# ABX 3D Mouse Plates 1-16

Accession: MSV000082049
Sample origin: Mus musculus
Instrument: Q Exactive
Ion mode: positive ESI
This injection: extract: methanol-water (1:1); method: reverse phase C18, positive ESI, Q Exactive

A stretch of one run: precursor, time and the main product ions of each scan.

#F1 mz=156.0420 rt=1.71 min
|n|m/z|I(rel)|
|-----|-----|-----|
|1|156.0422|100|
|2|113.9638|38|
|3|150.9689|28|
|4|72.9375|26|
|5|132.9584|23|
|6|131.9742|19|
|7|74.0968|18|
|8|130.0627|14|
|9|90.9478|13|
|10|70.9581|11|
|11|111.9846|7|
|12|53.9395|7|
|13|144.9662|3|
|14|126.9550|3|
|15|129.9949|3|
|16|108.9586|2|
|17|133.9500|2|
|18|102.9482|2|

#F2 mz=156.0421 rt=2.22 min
|n|m/z|I(rel)|
|-----|-----|-----|
|1|156.0422|100|
|2|113.9638|66|
|3|72.9374|52|
|4|131.9744|35|
|5|90.9478|24|
|6|150.9689|23|
|7|132.9583|18|
|8|74.0967|17|
|9|130.0634|15|
|10|53.9394|6|
|11|115.9644|4|
|12|111.9844|3|
|13|144.9655|3|
|14|70.9582|3|
|15|126.9558|3|
|16|86.0964|2|
|17|108.9584|2|
|18|74.9378|2|

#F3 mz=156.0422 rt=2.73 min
|n|m/z|I(rel)|
|-----|-----|-----|
|1|156.0422|100|
|2|113.9638|69|
|3|72.9374|53|
|4|131.9744|38|
|5|90.9477|24|
|6|74.0967|22|
|7|150.9688|13|
|8|132.9586|12|
|9|130.0632|11|
|10|108.9583|6|
|11|115.9642|5|
|12|114.9661|3|
|13|70.9581|3|
|14|73.9378|2|
|15|96.9688|2|
|16|53.9396|2|
|17|133.9753|2|
|18|126.9560|2|

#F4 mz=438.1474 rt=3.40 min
|n|m/z|I(rel)|
|-----|-----|-----|
|1|106.0653|100|
|2|160.0431|32|
|3|305.0944|13|
|4|259.0914|10|
|5|270.1666|8|
|6|165.8429|7|
|7|317.9448|7|
|8|160.1001|7|
|9|221.2765|7|
|10|82.8827|7|
|11|132.0438|7|

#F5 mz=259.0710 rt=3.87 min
|n|m/z|I(rel)|
|-----|-----|-----|
|1|259.0710|100|
|2|253.8814|24|
|3|215.9015|12|
|4|140.0685|11|
|5|141.0720|7|
|6|213.0661|7|
|7|51.9348|6|
|8|158.0608|6|
|9|59.0171|4|

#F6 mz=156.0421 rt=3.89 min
|n|m/z|I(rel)|
|-----|-----|-----|
|1|113.9639|100|
|2|72.9375|65|
|3|156.0424|52|
|4|131.9744|43|
|5|90.9478|31|
|6|115.9641|11|
|7|130.0633|10|
|8|74.0968|10|
|9|150.9695|7|
|10|108.9585|7|
|11|114.9654|7|
|12|133.9745|5|
|13|132.9585|5|
|14|74.9379|2|
|15|132.9760|2|
|16|73.9380|2|
|17|149.9850|1|
|18|70.9582|1|

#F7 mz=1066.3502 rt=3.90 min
|n|m/z|I(rel)|
|-----|-----|-----|
|1|106.0654|100|
|2|333.0912|24|
|3|174.0584|18|
|4|191.0848|10|
|5|324.1372|9|
|6|201.0660|8|
|7|160.0435|7|
|8|831.1465|6|
|9|163.0869|5|
|10|840.8444|5|
|11|633.0868|5|
|12|1047.9269|5|
|13|200.0371|4|
|14|84.0810|4|
|15|119.8676|4|
|16|62.0597|4|
|17|61.9078|4|
|18|62.9211|4|

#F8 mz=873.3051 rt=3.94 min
|n|m/z|I(rel)|
|-----|-----|-----|
|1|106.0653|100|
|2|201.0663|77|
|3|174.0584|44|
|4|333.0906|32|
|5|324.1383|28|
|6|191.0851|27|
|7|306.1235|23|
|8|160.0430|22|
|9|381.1612|21|
|10|219.0770|18|
|11|334.1196|17|
|12|307.1115|16|
|13|173.0715|8|
|14|175.0872|7|
|15|163.0868|7|
|16|128.0530|7|
|17|391.1436|6|
|18|259.0703|5|

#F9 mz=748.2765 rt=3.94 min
|n|m/z|I(rel)|
|-----|-----|-----|
|1|106.0653|100|
|2|163.0867|16|
|3|209.0925|16|
|4|201.0657|5|
|5|191.0826|5|
|6|266.1127|5|
|7|160.0432|4|
|8|486.2118|4|
|9|120.0811|3|
|10|174.0583|3|
|11|192.0651|3|
|12|482.0985|3|
|13|152.0537|3|
|14|283.0108|3|
|15|285.0267|3|
|16|70.0655|2|
|17|55.0277|2|

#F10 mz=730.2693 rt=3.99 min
|n|m/z|I(rel)|
|-----|-----|-----|
|1|106.0653|100|
|2|174.0587|24|
|3|163.0868|19|
|4|191.0832|19|
|5|324.1373|18|
|6|160.0429|16|
|7|333.0918|15|
|8|217.0643|7|
|9|128.0529|7|
|10|251.1187|6|
|11|248.1038|5|
|12|173.0724|5|
|13|200.0374|5|
|14|235.1215|4|
|15|175.0879|4|
|16|190.0970|4|
|17|690.6259|4|
|18|378.4209|4|

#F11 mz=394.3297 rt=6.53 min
|n|m/z|I(rel)|
|-----|-----|-----|
|1|394.3293|100|
|2|113.5568|10|
|3|195.1141|7|
|4|56.4560|7|
|5|51.8112|5|

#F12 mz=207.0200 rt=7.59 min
|n|m/z|I(rel)|
|-----|-----|-----|
|1|115.9641|100|
|2|133.9748|31|
|3|184.0013|12|
|4|116.9723|8|
|5|156.9908|4|
|6|165.1136|3|
|7|169.1403|2|
|8|142.0346|2|
|9|153.0990|2|
|10|70.9421|2|

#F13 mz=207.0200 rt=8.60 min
|n|m/z|I(rel)|
|-----|-----|-----|
|1|115.9642|100|
|2|133.9749|37|
|3|184.0023|10|
|4|116.9719|6|
|5|165.9912|3|
|6|116.0531|3|
|7|124.0874|2|
|8|200.8872|2|
|9|94.9413|2|
|10|145.1448|1|
|11|77.0824|1|

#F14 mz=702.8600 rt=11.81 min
|n|m/z|I(rel)|
|-----|-----|-----|
|1|226.9519|100|
|2|158.9644|58|
|3|90.9768|50|
|4|362.9276|12|
|5|91.9283|4|
|6|294.9380|4|
|7|253.9603|3|
|8|506.8701|3|
|9|336.1567|2|
|10|125.9762|2|
|11|62.0546|2|

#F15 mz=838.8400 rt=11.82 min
|n|m/z|I(rel)|
|-----|-----|-----|
|1|226.9521|100|
|2|158.9641|42|
|3|90.9769|41|
|4|91.9269|12|
|5|362.9305|11|
|6|430.9151|7|
|7|418.7065|6|
|8|248.7942|6|
|9|625.6447|6|
|10|91.9319|5|
|11|121.1175|5|
